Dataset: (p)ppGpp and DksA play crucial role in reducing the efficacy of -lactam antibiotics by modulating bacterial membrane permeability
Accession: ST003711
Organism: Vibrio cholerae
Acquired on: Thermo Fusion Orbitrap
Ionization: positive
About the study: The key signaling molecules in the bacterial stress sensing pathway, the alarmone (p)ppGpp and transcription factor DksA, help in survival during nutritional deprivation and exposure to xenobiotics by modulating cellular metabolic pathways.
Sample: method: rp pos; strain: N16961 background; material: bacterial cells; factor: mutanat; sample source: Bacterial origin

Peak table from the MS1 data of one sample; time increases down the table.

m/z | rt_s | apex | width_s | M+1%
183.1013 | 281 | 8.5e3 | 16 | -
103.9782 | 281 | 5.1e3 | 14 | -
417.2342 | 282 | 1.5e4 | 11 | -
120.9808 | 282 | 1.3e4 | 59 | -
227.9384 | 282 | 6.4e3 | 57 | -
225.1851 | 282 | 5.8e3 | 59 | -
455.4072 | 282 | 5.7e3 | 25 | -
246.1449 | 284 | 3.3e4 | 12 | -
256.1601 | 284 | 6.2e3 | 28 | -
236.2091 | 284 | 4.9e3 | 11 | -
226.1591 | 284 | 4.7e3 | 19 | -
403.2188 | 286 | 2.9e4 | 11 | -
181.9872 | 286 | 1.6e4 | 250 | -
241.1798 | 286 | 4.4e3 | 16 | -
280.0968 | 286 | 4.3e3 | 12 | -
537.0991 | 288 | 2.5e4 | 14 | -
255.1956 | 288 | 5.3e3 | 16 | -
125.0427 | 288 | 4.5e3 | 27 | -
215.2006 | 288 | 4.2e3 | 14 | -
162.9914 | 290 | 3.7e4 | 60 | -
187.0713 | 290 | 2.3e4 | 21 | -
320.1817 | 290 | 1.6e4 | 7 | -
400.1465 | 290 | 1.1e4 | 11 | -
243.1339 | 290 | 1.1e4 | 9 | -
131.1180 | 290 | 6.1e3 | 211 | -
115.0388 | 290 | 5.8e3 | 27 | -
158.0812 | 290 | 5.8e3 | 18 | -
253.2527 | 290 | 5.7e3 | 30 | -
222.1489 | 290 | 5.6e3 | 7 | -
229.2162 | 290 | 4.7e3 | 16 | -
129.0659 | 290 | 4.1e3 | 25 | -
403.1276 | 291 | 4.2e4 | 252 | -
196.0968 | 291 | 4.1e4 | 7 | -
215.0663 | 291 | 3.9e4 | 19 | -
250.1034 | 291 | 3.9e4 | 19 | -
148.9758 | 291 | 2.7e4 | 16 | -
271.0327 | 291 | 2.5e4 | 19 | -
563.5549 | 291 | 9.3e3 | 30 | -
132.0656 | 291 | 8.2e3 | 174 | -
479.1434 | 291 | 6.5e3 | 60 | -
100.1122 | 291 | 5.7e3 | 66 | -
332.2797 | 291 | 5.6e3 | 32 | -
193.0288 | 291 | 5.5e3 | 37 | -
136.0758 | 291 | 5.0e3 | 30 | -
227.1642 | 291 | 4.9e3 | 18 | -
565.7650 | 293 | 1.6e4 | 5 | -
183.1744 | 293 | 1.5e4 | 339 | -
290.1711 | 293 | 1.3e4 | 21 | -
519.1389 | 293 | 1.3e4 | 438 | 44
274.1762 | 295 | 2.6e4 | 11 | -
217.1047 | 295 | 2.3e4 | 9 | -
195.1228 | 295 | 1.7e4 | 11 | -
141.0910 | 295 | 1.5e4 | 64 | -
275.1238 | 295 | 6.2e3 | 9 | -
137.0598 | 295 | 6.1e3 | 46 | -
151.9746 | 295 | 5.6e3 | 25 | -
212.1212 | 297 | 2.3e4 | 7 | -
367.8720 | 297 | 2.2e4 | 5 | -
165.1275 | 297 | 7.3e3 | 41 | -
348.1595 | 297 | 7.1e3 | 140 | -
203.1278 | 297 | 5.5e3 | 62 | -
177.0071 | 297 | 5.0e3 | 41 | -
159.9692 | 297 | 4.9e3 | 59 | -
128.1071 | 297 | 4.7e3 | 30 | -
158.1257 | 297 | 4.6e3 | 18 | -
383.1677 | 297 | 4.1e3 | 27 | -
333.1853 | 298 | 2.0e4 | 188 | -
233.0591 | 298 | 1.9e4 | 7 | -
362.1921 | 298 | 1.1e4 | 11 | -
183.1015 | 298 | 1.0e4 | 28 | -
171.1016 | 298 | 9.1e3 | 37 | -
123.0442 | 298 | 6.6e3 | 25 | -
249.1850 | 298 | 5.4e3 | 44 | -
251.2370 | 298 | 4.2e3 | 19 | -
247.1289 | 300 | 3.2e4 | 9 | -
521.3353 | 300 | 2.6e4 | 7 | -
485.3588 | 300 | 1.6e4 | 5 | -
295.0901 | 300 | 8.4e3 | 9 | -
211.2057 | 300 | 6.2e3 | 55 | -
548.0903 | 300 | 5.0e3 | 16 | -
456.0461 | 302 | 4.3e4 | 9 | -
318.1661 | 302 | 2.9e4 | 7 | -
385.7422 | 302 | 1.7e4 | 12 | -
185.0421 | 302 | 6.1e3 | 11 | -
115.0382 | 302 | 5.4e3 | 27 | -
163.0182 | 302 | 4.9e3 | 14 | -
313.2141 | 302 | 4.8e3 | 12 | -
391.1089 | 302 | 4.6e3 | 27 | -
162.9914 | 304 | 4.2e4 | 7 | -
332.1817 | 304 | 3.4e4 | 7 | -
304.1868 | 304 | 3.3e4 | 11 | -
750.3134 | 304 | 2.5e4 | 5 | -
320.1638 | 304 | 1.2e4 | 7 | -
199.1329 | 304 | 7.5e3 | 99 | -
159.1129 | 304 | 3.9e3 | 12 | -
217.1070 | 306 | 6.1e3 | 27 | -
173.1173 | 307 | 1.0e4 | 323 | -
581.7591 | 307 | 9.5e3 | 7 | -
139.0503 | 307 | 3.9e3 | 28 | -
346.1974 | 309 | 1.4e4 | 5 | -
181.0711 | 309 | 8.3e3 | 232 | -
86.0966 | 309 | 4.9e3 | 18 | -
150.0059 | 309 | 4.8e3 | 21 | -
534.2772 | 311 | 4.1e4 | 7 | -
196.0029 | 311 | 6.7e3 | 11 | -
116.1071 | 311 | 5.4e3 | 51 | -
125.0427 | 311 | 5.0e3 | 19 | -
226.1591 | 311 | 4.5e3 | 18 | -
198.9849 | 313 | 2.6e4 | 211 | -
315.1553 | 313 | 7.7e3 | 12 | -
161.0961 | 313 | 6.6e3 | 12 | -
164.9792 | 313 | 5.2e3 | 14 | -
285.2790 | 313 | 5.2e3 | 27 | -
404.1270 | 314 | 1.2e4 | 147 | -
517.2617 | 314 | 1.1e4 | 9 | -
497.0761 | 314 | 5.5e3 | 7 | -
359.2106 | 314 | 5.2e3 | 14 | -
112.0839 | 314 | 3.9e3 | 23 | -
247.6398 | 316 | 2.7e4 | 7 | -
217.1799 | 316 | 2.3e4 | 532 | -
376.6160 | 316 | 2.3e4 | 5 | -
165.0910 | 316 | 1.7e4 | 37 | -
433.2294 | 316 | 1.1e4 | 12 | -
255.1956 | 316 | 4.1e3 | 14 | -
316.2119 | 318 | 4.3e4 | 7 | -
377.2076 | 318 | 3.4e4 | 9 | 29
143.0703 | 318 | 1.1e4 | 131 | -
255.1721 | 318 | 9.7e3 | 211 | -
345.0430 | 318 | 7.5e3 | 20 | -
394.3470 | 318 | 6.9e3 | 16 | -
193.0287 | 318 | 5.1e3 | 87 | -
177.9925 | 318 | 4.9e3 | 23 | -
197.1160 | 318 | 4.5e3 | 21 | -
340.0877 | 318 | 4.2e3 | 11 | -
505.9183 | 320 | 4.4e4 | 5 | 87
445.7552 | 320 | 2.7e4 | 7 | -
265.1960 | 320 | 1.7e4 | 9 | -
169.0472 | 320 | 1.5e4 | 7 | -
173.0809 | 320 | 5.8e3 | 14 | -
398.1309 | 320 | 5.2e3 | 11 | -
172.1414 | 320 | 4.8e3 | 28 | -
383.1679 | 320 | 3.8e3 | 18 | -
306.2429 | 320 | 3.5e3 | 23 | -
457.6786 | 321 | 2.5e4 | 7 | 49
370.1359 | 321 | 1.0e4 | 16 | -
183.1016 | 321 | 9.7e3 | 27 | -
151.0754 | 321 | 7.7e3 | 36 | -
421.3223 | 321 | 7.6e3 | 300 | -
217.1069 | 321 | 7.5e3 | 12 | -
359.2290 | 321 | 6.0e3 | 12 | -
227.9384 | 321 | 5.3e3 | 21 | -
281.2477 | 321 | 4.8e3 | 34 | -
243.2320 | 321 | 4.5e3 | 7 | -
332.2181 | 323 | 3.6e4 | 11 | -
300.1919 | 323 | 3.1e4 | 11 | -
361.2073 | 323 | 1.1e4 | 9 | -
455.4072 | 323 | 9.6e3 | 135 | -
280.9936 | 323 | 9.2e3 | 69 | -
153.0523 | 323 | 9.0e3 | 57 | -
111.0442 | 323 | 8.5e3 | 153 | -
390.1114 | 323 | 4.5e3 | 29 | -
257.2112 | 323 | 4.0e3 | 14 | -
172.9773 | 323 | 3.9e3 | 16 | -
148.9758 | 325 | 2.6e4 | 34 | -
167.1067 | 325 | 1.6e4 | 128 | -
358.1974 | 325 | 1.3e4 | 9 | -
181.0840 | 325 | 5.3e3 | 112 | -
137.0296 | 325 | 5.0e3 | 78 | -
224.0670 | 325 | 4.7e3 | 23 | -
241.9540 | 325 | 4.5e3 | 25 | -
70.9806 | 325 | 3.8e3 | 20 | -
496.9319 | 327 | 3.4e4 | 7 | 77
520.1389 | 327 | 5.4e3 | 13 | -
163.0182 | 327 | 4.7e3 | 14 | -
284.9287 | 327 | 4.7e3 | 23 | -
193.1224 | 327 | 4.4e3 | 28 | -
252.1887 | 327 | 4.2e3 | 44 | -
153.0339 | 329 | 2.4e4 | 227 | -
585.3749 | 329 | 2.3e4 | 5 | -
139.0754 | 329 | 2.1e4 | 18 | -
460.2405 | 329 | 7.6e3 | 9 | -
86.1047 | 329 | 4.1e3 | 13 | -
113.0190 | 329 | 4.1e3 | 18 | -
392.2878 | 329 | 3.7e3 | 13 | -
136.0618 | 330 | 2.3e4 | 11 | -
560.0695 | 330 | 7.2e3 | 9 | -
261.1309 | 332 | 4.2e4 | 9 | -
239.1489 | 332 | 3.4e4 | 9 | -
364.6173 | 332 | 3.0e4 | 9 | -
389.2034 | 332 | 1.3e4 | 7 | -
384.7724 | 332 | 8.9e3 | 11 | -
167.0682 | 332 | 4.5e3 | 20 | -
162.9914 | 334 | 3.5e4 | 20 | -
263.1425 | 334 | 2.2e4 | 5 | -
241.1799 | 334 | 5.3e3 | 23 | -
203.1067 | 334 | 4.2e3 | 14 | -
423.2401 | 336 | 3.0e4 | 7 | 58
330.2024 | 336 | 2.6e4 | 13 | -
318.1660 | 336 | 1.5e4 | 11 | -
348.1767 | 336 | 1.0e4 | 9 | -
